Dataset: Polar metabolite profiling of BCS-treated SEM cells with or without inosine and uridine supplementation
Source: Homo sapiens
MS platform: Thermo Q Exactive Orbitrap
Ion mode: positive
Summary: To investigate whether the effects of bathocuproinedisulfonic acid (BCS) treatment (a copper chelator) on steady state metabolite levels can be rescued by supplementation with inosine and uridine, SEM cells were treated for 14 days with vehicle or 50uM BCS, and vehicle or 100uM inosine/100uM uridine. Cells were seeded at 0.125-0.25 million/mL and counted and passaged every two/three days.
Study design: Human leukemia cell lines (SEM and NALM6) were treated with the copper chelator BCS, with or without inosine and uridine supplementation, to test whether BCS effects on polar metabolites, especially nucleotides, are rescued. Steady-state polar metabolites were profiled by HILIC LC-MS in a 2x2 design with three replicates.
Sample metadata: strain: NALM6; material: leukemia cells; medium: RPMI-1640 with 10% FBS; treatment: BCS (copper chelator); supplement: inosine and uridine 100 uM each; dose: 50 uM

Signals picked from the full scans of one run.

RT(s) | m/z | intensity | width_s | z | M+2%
528 | 677.080 | 2.6e5 | 15 | - | -
528 | 306.058 | 2.5e5 | 11 | - | -
528 | 295.211 | 1.5e5 | 31 | - | -
528 | 167.049 | 1.5e5 | 17 | - | -
528 | 199.017 | 1.3e5 | 20 | - | -
528 | 208.045 | 1.1e5 | 16 | - | -
529 | 190.047 | 9.0e5 | 13 | - | -
529 | 309.227 | 2.5e5 | 39 | - | -
529 | 649.093 | 2.1e5 | 13 | - | -
529 | 176.055 | 2.0e5 | 58 | - | -
529 | 327.024 | 2.0e5 | 7 | - | -
529 | 300.201 | 1.8e5 | 53 | - | -
529 | 210.977 | 1.8e5 | 23 | - | -
529 | 371.022 | 1.6e5 | 13 | - | -
529 | 292.102 | 1.6e5 | 7 | - | -
529 | 164.143 | 1.6e5 | 107 | - | -
529 | 294.115 | 1.2e5 | 9 | - | -
529 | 407.082 | 1.2e5 | 8 | - | -
530 | 148.066 | 5.6e5 | 13 | - | -
530 | 214.047 | 4.9e5 | 13 | - | -
530 | 356.086 | 4.2e5 | 14 | - | -
530 | 173.014 | 3.5e5 | 5 | - | -
530 | 311.068 | 3.3e5 | 8 | - | -
530 | 403.305 | 3.0e5 | 60 | - | -
530 | 482.405 | 2.2e5 | 32 | - | -
530 | 281.139 | 1.7e5 | 38 | - | -
530 | 173.081 | 1.4e5 | 18 | - | -
530 | 100.988 | 1.4e5 | 8 | - | -
530 | 382.097 | 1.1e5 | 8 | - | -
531 | 454.119 | 6.9e5 | 21 | 1 | -
531 | 155.010 | 6.5e5 | 16 | - | -
531 | 298.035 | 6.2e5 | 11 | - | -
531 | 367.016 | 5.9e5 | 15 | - | -
531 | 310.112 | 5.2e5 | 16 | - | -
531 | 394.078 | 3.5e5 | 25 | - | -
531 | 810.599 | 3.2e5 | 87 | - | -
531 | 364.072 | 2.6e5 | 17 | - | -
531 | 448.047 | 2.5e5 | 13 | - | -
531 | 199.144 | 1.5e5 | 31 | - | -
531 | 305.086 | 1.1e5 | 20 | - | -
533 | 321.092 | 9.9e5 | 20 | 1 | -
533 | 250.998 | 5.7e5 | 21 | - | -
533 | 253.104 | 5.1e5 | 40 | - | -
533 | 409.076 | 3.2e5 | 20 | - | -
533 | 329.061 | 2.9e5 | 51 | - | -
533 | 270.102 | 2.6e5 | 41 | - | -
533 | 411.076 | 2.3e5 | 25 | - | -
533 | 680.478 | 2.0e5 | 39 | - | -
533 | 356.042 | 2.0e5 | 17 | - | -
533 | 159.113 | 1.9e5 | 37 | - | -
533 | 305.074 | 1.7e5 | 15 | - | -
533 | 75.044 | 1.6e5 | 10 | - | -
534 | 148.056 | 7.8e5 | 12 | - | -
534 | 357.038 | 6.9e5 | 17 | - | -
534 | 184.142 | 6.1e5 | 16 | - | -
534 | 336.140 | 4.0e5 | 15 | - | -
534 | 131.118 | 3.8e5 | 41 | - | -
534 | 380.167 | 2.5e5 | 144 | - | -
534 | 114.091 | 2.4e5 | 80 | - | -
534 | 327.008 | 2.2e5 | 81 | - | -
534 | 321.045 | 2.0e5 | 22 | - | -
534 | 147.092 | 1.7e5 | 80 | - | -
534 | 722.507 | 1.7e5 | 9 | - | -
534 | 290.268 | 1.5e5 | 17 | - | -
534 | 280.162 | 1.3e5 | 9 | - | -
534 | 569.146 | 1.2e5 | 6 | - | -
534 | 512.124 | 1.1e5 | 13 | - | -
535 | 437.092 | 9.2e5 | 29 | - | -
535 | 239.149 | 5.3e5 | 233 | - | -
535 | 353.020 | 4.5e5 | 14 | - | -
535 | 151.096 | 2.3e5 | 75 | - | -
535 | 378.070 | 2.1e5 | 26 | - | -
535 | 261.071 | 1.6e5 | 7 | - | -
535 | 141.066 | 1.1e5 | 15 | - | -
535 | 431.072 | 1.0e5 | 10 | - | -
536 | 584.145 | 9.5e5 | 15 | 1 | -
536 | 85.048 | 4.3e5 | 16 | - | -
536 | 238.092 | 2.5e5 | 36 | - | -
536 | 488.358 | 2.2e5 | 74 | - | -
536 | 150.027 | 1.9e5 | 63 | - | -
536 | 172.072 | 1.5e5 | 32 | - | -
536 | 202.180 | 1.4e5 | 25 | - | -
536 | 405.069 | 1.1e5 | 13 | - | -
536 | 172.141 | 8.5e4 | 9 | - | -
537 | 463.088 | 5.9e5 | 18 | 1 | -
537 | 459.071 | 5.7e5 | 41 | 1 | -
537 | 457.303 | 3.3e5 | 353 | - | -
537 | 375.001 | 1.9e5 | 14 | - | -
537 | 462.092 | 1.9e5 | 15 | - | -
537 | 475.048 | 1.1e5 | 7 | - | -
538 | 279.071 | 4.0e5 | 31 | - | -
538 | 508.110 | 3.1e5 | 14 | - | -
538 | 251.185 | 2.4e5 | 35 | - | -
538 | 190.071 | 2.3e5 | 58 | - | -
538 | 438.095 | 2.1e5 | 28 | - | -
538 | 263.002 | 1.8e5 | 26 | - | -
538 | 134.117 | 1.8e5 | 39 | - | -
538 | 368.082 | 1.6e5 | 18 | - | -
538 | 395.995 | 1.6e5 | 33 | - | -
538 | 216.087 | 1.5e5 | 28 | - | -
